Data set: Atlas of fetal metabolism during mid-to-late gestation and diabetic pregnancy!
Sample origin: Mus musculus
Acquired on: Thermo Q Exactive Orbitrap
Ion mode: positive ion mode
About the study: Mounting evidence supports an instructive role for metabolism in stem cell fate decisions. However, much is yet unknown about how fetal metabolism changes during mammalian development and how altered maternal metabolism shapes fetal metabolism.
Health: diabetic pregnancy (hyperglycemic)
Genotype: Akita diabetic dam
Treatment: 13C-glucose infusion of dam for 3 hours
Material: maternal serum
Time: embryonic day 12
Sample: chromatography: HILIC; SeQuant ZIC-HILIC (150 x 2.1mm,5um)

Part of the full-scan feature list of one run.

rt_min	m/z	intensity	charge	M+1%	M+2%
17.89	128.9373	5.8e3	-	-	-
17.89	619.7965	5.5e3	-	-	-
17.89	486.8625	5.3e3	-	-	-
17.89	548.8625	5.3e3	-	-	-
17.89	374.8256	5.2e3	-	-	-
17.89	172.1688	4.5e3	-	-	-
17.95	664.7921	2.2e4	-	-	-
17.95	630.7867	8.6e3	-	-	-
17.95	722.7562	7.8e3	-	-	-
17.95	932.7123	7.6e3	-	-	-
17.95	786.7301	7.5e3	-	-	-
17.95	556.7656	7.4e3	-	-	-
17.95	714.7680	6.7e3	-	-	-
17.95	622.8009	5.6e3	-	-	-
17.95	814.7246	5.6e3	-	-	-
17.95	708.7558	5.5e3	-	-	-
17.95	772.7328	5.1e3	-	-	-
17.95	163.0529	5.0e3	-	-	-
18.01	602.7916	1.2e4	-	-	-
18.01	730.7410	8.9e3	-	-	-
18.01	672.7776	8.1e3	-	-	-
18.01	129.9565	5.6e3	-	-	-
18.01	678.7613	4.5e3	-	-	-
18.07	212.0103	2.2e4	-	-	-
18.07	212.0627	1.7e4	-	-	-
18.07	478.7921	1.6e4	-	-	-
18.07	638.7752	8.8e3	1	58	-
18.07	732.7998	7.5e3	-	-	-
18.07	724.7296	6.7e3	-	-	-
18.07	117.1021	5.6e3	-	-	-
18.07	336.8697	5.5e3	-	-	-
18.07	546.8031	5.0e3	-	-	-
18.13	702.7475	1.3e4	-	-	-
18.13	560.8267	8.4e3	-	-	-
18.13	948.6860	8.2e3	-	-	-
18.13	669.7742	7.5e3	-	-	-
18.13	886.6867	5.9e3	-	-	-
18.19	627.7838	7.2e3	-	-	-
18.19	654.7492	6.3e3	-	-	-
18.19	719.7516	5.1e3	-	-	-
